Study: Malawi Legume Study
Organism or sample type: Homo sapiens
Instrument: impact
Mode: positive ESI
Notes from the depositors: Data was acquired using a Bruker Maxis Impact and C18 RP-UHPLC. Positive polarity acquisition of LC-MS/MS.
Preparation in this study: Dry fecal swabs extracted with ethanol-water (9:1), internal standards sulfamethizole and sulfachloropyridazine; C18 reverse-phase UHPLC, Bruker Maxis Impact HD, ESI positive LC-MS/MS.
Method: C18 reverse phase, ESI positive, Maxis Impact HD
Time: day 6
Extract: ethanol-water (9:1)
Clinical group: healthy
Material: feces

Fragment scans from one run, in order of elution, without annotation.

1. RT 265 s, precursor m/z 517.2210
80.054,44
89.060,87
123.064,34
142.938,999
144.086,52
144.932,56
146.100,54
149.136,36
152.059,34
160.952,98
192.056,33
240.154,40
249.784,42
265.150,47
323.854,40
345.006,37
371.239,36
477.746,34
493.199,34
514.387,125
515.390,44
517.223,511

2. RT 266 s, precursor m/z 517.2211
80.053,56
124.082,60
142.938,999
143.103,51
160.948,88
161.121,58
162.110,107
164.037,60
196.140,63
215.147,56
325.148,56
337.092,53
353.217,51
357.247,60
357.283,70
370.187,56
424.178,63
437.267,61
514.282,54
514.391,89
515.379,88
517.221,703

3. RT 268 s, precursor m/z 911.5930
129.091,161
205.161,135
253.194,67
257.187,101
307.255,60
323.276,109
349.286,177
357.280,127
367.299,242
374.749,66
385.308,999
386.315,278
403.324,630
404.328,169
421.330,87
422.346,66
439.350,62
687.113,62
813.627,70
814.623,77
815.627,73
831.636,89

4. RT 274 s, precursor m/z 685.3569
102.063,104
124.073,123
137.077,102
159.092,170
166.056,91
237.067,80
271.120,686
272.079,82
272.132,206
343.015,91
354.914,102
381.209,121
395.198,999
396.200,283
562.084,123
576.694,82
577.219,88
596.931,82
610.219,93
641.295,93
659.106,91
682.394,135

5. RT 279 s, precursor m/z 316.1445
99.988,72
105.036,149
136.113,77
149.059,412
155.942,92
160.045,82
180.102,999
184.969,85
201.010,102
223.048,69
228.074,108
230.205,79
236.060,105
240.056,269
242.074,115
258.064,87
259.066,72
264.169,72
295.025,85
302.053,95
303.171,254
304.177,85

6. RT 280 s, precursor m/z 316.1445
120.079,77
121.090,56
124.077,115
134.095,36
149.056,79
160.043,46
166.085,59
178.055,48
180.102,999
181.108,112
196.066,74
204.032,61
214.075,50
222.045,127
223.043,44
240.054,311
242.072,62
258.064,186
259.064,37
259.184,37
303.170,382
304.173,63

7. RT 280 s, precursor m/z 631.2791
180.101,134
222.044,48
236.063,47
240.058,66
242.070,46
254.069,58
303.171,120
329.115,95
347.130,272
348.127,98
359.125,81
365.138,310
366.141,89
377.132,58
400.132,72
401.140,99
452.180,59
506.192,71
507.194,50
508.206,76
509.217,56
631.282,999

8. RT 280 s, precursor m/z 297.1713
120.080,56
124.077,181
125.083,197
126.091,323
131.072,272
132.080,78
136.080,71
138.091,60
154.076,600
164.068,178
166.086,999
167.090,51
172.089,180
179.092,55
180.102,674
181.105,92
225.140,48
235.129,232
271.142,83
285.164,58
291.168,64
292.173,82

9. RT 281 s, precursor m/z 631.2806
180.103,129
204.032,81
218.043,55
222.046,98
224.059,52
236.062,73
240.054,110
258.061,53
303.175,153
329.122,80
347.126,424
348.131,64
359.131,86
365.139,559
366.146,68
377.143,61
401.136,96
452.190,68
506.195,46
508.207,113
509.212,74
631.281,999

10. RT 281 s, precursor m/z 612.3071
124.077,34
146.058,64
180.101,342
181.105,76
190.084,60
202.084,553
203.087,40
303.171,237
304.173,39
313.152,999
314.154,84
325.154,455
326.154,42
329.119,43
343.168,45
344.173,37
347.130,114
365.139,87
366.147,44
367.161,61
490.234,93
593.341,34

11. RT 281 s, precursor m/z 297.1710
96.079,56
110.059,62
124.073,205
125.082,284
126.091,637
131.072,308
132.079,106
134.095,69
136.075,51
154.075,447
163.082,60
164.070,132
166.087,999
167.087,75
172.086,110
179.096,69
180.103,779
181.106,63
223.120,51
235.131,406
271.141,100
291.173,140

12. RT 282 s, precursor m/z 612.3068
124.074,42
146.059,74
180.102,368
181.108,36
190.082,60
202.084,449
281.162,49
303.173,341
304.173,91
313.151,999
314.156,110
325.154,400
344.174,35
347.130,101
365.137,96
366.153,62
367.162,48
468.251,60
490.229,89
508.213,52
593.328,62
594.347,35
